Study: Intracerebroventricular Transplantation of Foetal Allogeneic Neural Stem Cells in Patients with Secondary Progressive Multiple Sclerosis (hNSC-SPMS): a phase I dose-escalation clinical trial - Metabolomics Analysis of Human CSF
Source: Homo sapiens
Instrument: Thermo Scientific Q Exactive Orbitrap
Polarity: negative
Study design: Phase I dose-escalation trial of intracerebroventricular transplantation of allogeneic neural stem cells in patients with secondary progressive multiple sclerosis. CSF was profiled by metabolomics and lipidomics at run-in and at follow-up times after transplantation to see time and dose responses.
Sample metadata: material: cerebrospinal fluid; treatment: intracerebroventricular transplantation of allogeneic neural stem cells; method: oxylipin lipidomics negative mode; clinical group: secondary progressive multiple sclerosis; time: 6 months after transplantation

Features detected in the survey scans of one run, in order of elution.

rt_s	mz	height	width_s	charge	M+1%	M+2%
3	275.1518	2.1e4	11	-	-	-
3	131.0353	6.7e4	2	-	-	-
5	243.1604	2.0e4	5	-	-	-
6	218.1045	1.9e4	4	-	-	-
6	129.0295	2.0e4	5	-	-	-
7	132.0445	2.1e4	15	-	-	-
8	225.0077	2.0e4	8	-	-	-
9	224.0316	5.2e4	2	-	-	-
9	120.0192	2.3e4	6	-	-	-
9	259.1203	2.1e4	7	-	-	-
10	154.8946	2.3e4	8	-	-	-
10	269.9951	2.0e4	4	-	-	-
10	359.8717	2.0e4	7	-	-	-
10	145.0507	5.7e4	5	-	-	-
10	280.8694	2.1e4	4	-	-	-
11	179.0569	1.9e4	5	-	-	-
12	252.1357	2.1e4	15	-	-	-
12	217.9518	2.0e4	7	-	-	-
12	447.0647	2.0e4	3	-	-	-
12	199.1084	2.2e4	8	-	-	-
12	228.9602	2.1e4	3	-	-	-
12	390.0770	2.0e4	4	-	-	-
14	136.8623	2.0e4	6	-	-	-
14	110.0599	2.1e4	13	-	-	-
14	188.8996	2.1e4	6	-	-	-
16	213.8876	2.2e4	7	-	-	-
16	243.1604	2.1e4	6	-	-	-
16	275.1518	2.0e4	5	-	-	-
16	129.0448	1.9e4	2	-	-	-
16	169.9068	1.9e4	2	-	-	-
17	137.0458	2.1e4	4	-	-	-
17	595.1221	2.1e4	13	-	-	-
17	263.1518	2.0e4	3	-	-	-
17	252.9970	2.4e4	11	-	-	-
18	299.9795	2.5e4	8	-	-	-
18	186.8556	2.2e4	3	-	-	-
18	660.0013	2.2e4	4	-	-	-
18	355.9452	2.3e4	6	-	-	-
18	498.0939	2.2e4	4	-	-	-
19	303.9383	1.9e4	3	-	-	-
19	238.1199	2.2e4	20	-	-	-
19	175.0871	2.1e4	6	-	-	-
20	232.1202	2.3e4	10	-	-	-
20	224.0315	5.0e4	4	-	-	-
20	112.0504	3.2e4	25	-	-	-
20	267.0726	2.1e4	10	-	-	-
21	219.0886	4.6e4	18	-	-	-
21	435.0828	1.9e4	10	-	-	-
21	208.0725	2.9e4	11	-	-	-
21	162.0778	2.2e4	8	-	-	-
21	213.1131	2.1e4	6	-	-	-
21	199.0722	2.0e4	8	-	-	-
21	237.0993	2.9e4	21	-	-	-
21	135.0666	2.9e4	29	-	-	-
21	259.1203	2.9e4	17	-	-	-
21	242.1048	2.7e4	12	-	-	-
21	241.0840	2.3e4	6	-	-	-
22	178.0616	7.9e4	12	-	-	-
22	126.0298	6.0e4	14	-	-	-
22	158.0352	3.9e4	9	-	-	-
22	213.0778	3.6e4	18	-	-	-
22	259.9992	2.8e4	10	-	-	-
22	210.0782	2.6e4	8	-	-	-
22	181.0613	2.5e4	31	-	-	-
22	260.1157	2.4e4	16	-	-	-
22	283.2647	2.4e4	23	-	-	-
22	263.1154	2.2e4	10	-	-	-
22	170.8326	2.1e4	9	-	-	-
22	171.0670	1.2e5	14	-	-	-
22	142.0401	4.6e4	17	-	-	-
22	195.8105	2.4e4	6	-	-	-
23	137.0347	1.2e5	11	-	-	-
23	166.0615	1.0e5	14	-	-	-
23	119.0240	1.0e5	12	-	-	-
23	146.0351	9.7e4	9	-	-	-
23	177.0776	9.5e4	22	-	-	-
23	161.0461	7.5e4	10	-	-	-
23	201.0777	7.4e4	12	-	-	-
23	173.0462	6.5e4	9	-	-	-
23	193.0727	6.3e4	10	-	-	-
23	214.0733	5.7e4	7	-	-	-
23	156.0559	5.0e4	18	-	-	-
23	149.0348	4.7e4	10	-	-	-
23	120.0192	4.2e4	14	-	-	-
23	198.0781	3.8e4	15	-	-	-
23	183.0669	3.7e4	13	-	-	-
23	116.0342	3.4e4	25	-	-	-
23	135.0190	3.3e4	10	-	-	-
23	162.0302	3.2e4	6	-	-	-
23	129.0295	3.1e4	18	-	-	-
23	167.0456	2.9e4	8	-	-	-
23	174.0773	2.8e4	23	-	-	-
23	159.0304	2.7e4	7	-	-	-
23	246.0999	2.6e4	10	-	-	-
23	167.0567	2.6e4	7	-	-	-
23	212.0938	2.5e4	11	-	-	-
23	240.0892	2.5e4	4	-	-	-
23	209.0677	2.2e4	5	-	-	-
23	229.0842	2.2e4	3	-	-	-
23	188.9326	2.0e4	2	-	-	-
23	122.0349	2.8e5	11	-	-	-
23	136.0506	2.7e5	14	-	-	-
23	145.0512	1.8e5	10	-	-	-
23	157.0512	1.3e5	13	-	-	-
23	189.0777	1.1e5	14	-	-	-
23	164.0458	1.1e5	8	-	-	-
23	187.0620	1.0e5	9	-	-	-
23	149.0460	9.6e4	11	-	-	-
23	111.0188	9.4e4	12	-	-	-
23	123.0189	7.1e4	8	-	-	-
23	205.0728	6.3e4	9	-	-	-
23	179.0568	6.2e4	8	-	-	-
23	216.0889	6.0e4	10	-	-	-
23	150.0300	5.9e4	9	-	-	-
23	191.0570	5.8e4	8	-	-	-
23	138.0299	5.5e4	8	-	-	-
23	141.0296	5.5e4	9	-	-	-
23	172.0622	5.3e4	12	-	-	-
23	176.0460	4.9e4	9	-	-	-
23	151.0616	4.1e4	21	-	-	-
23	137.0458	4.0e4	10	-	-	-
23	199.0621	3.8e4	10	-	-	-
23	169.0509	3.3e4	13	-	-	-
23	204.0888	3.2e4	16	-	-	-
23	182.0566	3.2e4	7	-	-	-
23	153.0297	2.9e4	9	-	-	-
23	190.9492	2.6e4	9	-	-	-
23	160.0620	2.5e4	4	-	-	-
23	200.0574	2.4e4	6	-	-	-
23	170.0564	2.4e4	6	-	-	-
23	176.0571	2.3e4	5	-	-	-
23	131.0432	2.3e4	11	-	-	-
23	177.0412	2.2e4	6	-	-	-
23	255.1002	2.1e4	4	-	-	-
23	243.0999	2.1e4	5	-	-	-
23	126.0186	2.0e4	6	-	-	-
23	202.0731	7.5e4	8	-	-	-
23	217.0729	4.0e4	10	-	-	-
23	227.0936	2.4e4	12	-	-	-
23	234.0997	2.3e4	7	-	-	-
23	132.0193	2.1e4	4	-	-	-
23	139.0616	2.0e4	4	-	-	-
23	168.8891	2.0e4	7	-	-	-
23	205.9624	2.0e4	3	-	-	-
24	175.0619	1.5e5	11	-	-	-
24	118.0399	1.2e5	14	-	-	-
24	160.0509	1.1e5	11	-	-	-
24	186.0780	5.9e4	13	-	-	-
24	190.0730	4.6e4	10	-	-	-
24	190.0617	4.5e4	12	-	-	-
24	228.0890	4.3e4	10	-	-	-
24	203.0570	4.0e4	7	-	-	-
24	196.0724	3.5e4	17	-	-	-
24	232.0840	3.4e4	9	-	-	-
24	168.0407	3.3e4	7	-	-	-
24	220.0840	2.9e4	8	-	-	-
24	147.0305	2.8e4	8	-	-	-
24	184.0622	2.8e4	11	-	-	-
24	108.0555	2.7e4	12	-	-	-
24	180.0409	2.6e4	4	-	-	-
24	244.0842	2.5e4	5	-	-	-
24	129.0448	2.3e4	12	-	-	-
24	140.0344	2.1e4	4	-	-	-
24	221.0679	2.0e4	3	-	-	-
24	184.0723	2.0e4	3	-	-	-
24	121.0508	1.5e5	19	-	-	-
24	133.0510	1.2e5	14	-	-	-
24	140.0456	1.1e5	12	-	-	-
24	152.0457	1.0e5	9	-	-	-
24	107.0432	9.3e4	17	-	-	-
24	194.0566	2.7e4	6	-	-	-
24	181.0725	2.6e4	8	-	-	-
24	183.8860	2.3e4	3	-	-	-
24	226.0734	2.1e4	5	-	-	-
24	357.9246	2.0e4	7	-	-	-
25	134.0350	2.8e5	14	-	-	-
25	163.0618	2.3e5	10	-	-	-
25	119.0338	1.9e5	8	-	-	-
25	172.0510	4.2e4	10	-	-	-
25	163.0506	3.4e4	27	-	-	-
25	186.0668	3.1e4	10	-	-	-
25	200.0936	3.0e4	12	-	-	-
25	204.9659	2.4e4	15	-	-	-
25	187.9283	2.3e4	11	-	-	-
25	218.0681	2.3e4	4	-	-	-
25	217.9517	2.1e4	5	-	-	-
25	146.9224	7.9e4	2	-	-	-
25	230.1046	3.8e4	27	-	-	-
25	104.0422	3.6e4	21	-	-	-
25	231.0886	3.5e4	18	-	-	-
25	188.0573	3.5e4	10	-	-	-
25	187.0719	2.0e4	8	-	-	-
25	107.0351	1.5e5	14	-	-	-
25	245.1044	3.6e4	30	-	-	-
25	213.0885	2.6e4	11	-	-	-
26	115.0290	2.2e4	7	-	-	-
26	232.1203	2.6e4	5	-	-	-
26	122.0600	2.1e4	6	-	-	-
27	117.0447	3.0e4	19	-	-	-
27	218.1045	2.8e4	18	-	-	-
